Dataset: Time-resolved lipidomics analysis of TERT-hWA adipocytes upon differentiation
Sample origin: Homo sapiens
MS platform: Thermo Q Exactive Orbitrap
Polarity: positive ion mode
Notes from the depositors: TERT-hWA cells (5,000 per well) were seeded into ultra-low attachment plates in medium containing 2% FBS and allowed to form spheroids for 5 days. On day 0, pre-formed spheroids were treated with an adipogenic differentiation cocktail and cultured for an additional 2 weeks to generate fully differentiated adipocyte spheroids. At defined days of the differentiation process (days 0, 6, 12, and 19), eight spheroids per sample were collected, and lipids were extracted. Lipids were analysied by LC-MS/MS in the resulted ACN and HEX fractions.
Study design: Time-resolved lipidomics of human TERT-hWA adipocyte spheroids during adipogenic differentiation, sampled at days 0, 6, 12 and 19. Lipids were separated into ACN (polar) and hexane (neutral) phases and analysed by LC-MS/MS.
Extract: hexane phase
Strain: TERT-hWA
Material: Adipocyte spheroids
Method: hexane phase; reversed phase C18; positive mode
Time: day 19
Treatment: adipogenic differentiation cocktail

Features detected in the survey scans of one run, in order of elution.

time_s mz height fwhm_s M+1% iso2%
1781 344.105 8.1e4 791 - -
1781 320.316 6.9e4 705 - -
1781 274.165 6.8e4 388 - -
1784 329.158 7.8e4 616 - -
1784 754.339 5.1e4 24 - -
1787 252.997 1.2e5 659 - -
1787 400.828 9.7e4 649 - -
1787 429.844 6.3e4 274 - -
1787 334.186 5.7e4 406 - -
1787 709.826 4.3e4 24 - -
1787 369.189 4.2e4 45 - -
1789 325.292 4.8e4 35 - -
1789 317.136 4.7e4 61 - -
1792 493.445 4.8e4 24 - -
1792 553.198 4.8e4 27 - -
1795 341.094 5.2e4 29 - -
1795 419.352 4.9e4 29 - -
1795 430.390 4.7e4 42 - -
1795 385.184 4.4e4 24 - -
1795 267.269 4.2e4 19 - -
1795 263.685 3.9e4 21 - -
1797 304.176 5.6e4 306 - -
1800 363.172 1.3e5 721 - -
1800 311.220 5.0e4 165 - -
1800 519.361 4.4e4 40 - -
1803 290.160 5.0e4 56 - -
1803 392.796 4.0e4 19 - -
1805 285.243 8.7e4 710 - -
1805 361.856 5.5e4 111 - -
1805 336.202 5.2e4 80 - -
1805 330.264 5.0e4 21 - -
1805 631.809 4.6e4 29 - -
1805 651.867 4.6e4 29 - -
1805 300.217 4.3e4 24 - -
1808 291.194 5.5e4 19 - -
1808 410.940 5.4e4 98 - -
1808 366.253 5.3e4 34 - -
1808 310.200 5.3e4 32 - -
1808 332.331 4.6e4 56 - -
1811 309.168 6.0e4 205 - -
1813 269.248 1.6e5 732 - -
1816 276.217 5.7e4 311 - -
1816 470.333 5.2e4 101 - -
1819 322.186 5.2e4 19 - -
1819 309.131 4.8e4 19 - -
1819 284.222 4.8e4 50 - -
1819 585.477 3.9e4 24 - -
1821 540.448 1.7e5 1167 35 -
1821 344.866 1.6e5 657 - -
1821 310.223 1.4e5 1173 - -
1821 267.232 6.5e4 565 - -
1821 468.872 5.7e4 183 - -
1821 414.184 5.6e4 167 - -
1821 773.275 4.8e4 42 - -
1824 466.876 1.5e5 481 - -
1824 349.060 1.2e5 632 - -
1824 497.425 7.1e4 791 - -
1824 497.398 6.4e4 351 - -
1824 485.360 5.0e4 27 - -
1824 553.198 4.6e4 24 - -
1824 408.332 4.4e4 24 - -
1827 316.212 5.5e4 157 - -
1827 832.242 4.2e4 29 - -
1829 750.559 9.9e4 729 - -
1829 261.243 9.6e4 797 - -
1829 332.999 9.1e4 468 - -
1829 604.790 5.4e4 48 - -
1829 702.537 5.2e4 98 - -
1829 368.265 5.1e4 53 - -
1829 493.894 4.9e4 82 - -
1829 330.170 4.9e4 157 - -
1832 289.274 1.8e5 721 - -
1832 536.803 7.0e4 234 - -
1832 524.835 6.9e4 433 - -
1832 563.822 6.7e4 253 - -
1832 368.425 4.9e4 50 - -
1832 311.295 4.9e4 106 - -
1832 345.898 4.2e4 11 - -
1832 738.826 4.1e4 24 - -
1835 556.443 1.9e5 1181 36 -
1835 415.273 1.3e5 624 - -
1835 513.420 8.7e4 724 - -
1835 628.500 8.4e4 778 - -
1835 385.235 7.2e4 622 - -
1835 462.147 6.8e4 170 - -
1835 465.378 6.4e4 311 - -
1835 356.389 4.7e4 56 - -
1837 330.900 1.8e5 441 - -
1837 422.327 1.2e5 662 - -
1837 281.165 1.1e5 627 - -
1837 317.194 5.0e4 58 - -
1837 287.147 4.6e4 24 - -
1840 283.152 9.8e4 594 - -
1840 425.907 7.0e4 401 - -
1840 262.165 6.3e4 592 - -
1840 281.136 5.5e4 462 - -
1840 322.187 5.1e4 45 - -
1840 325.292 4.6e4 19 - -
1843 409.918 6.2e4 50 - -
1843 257.175 5.5e4 181 - -
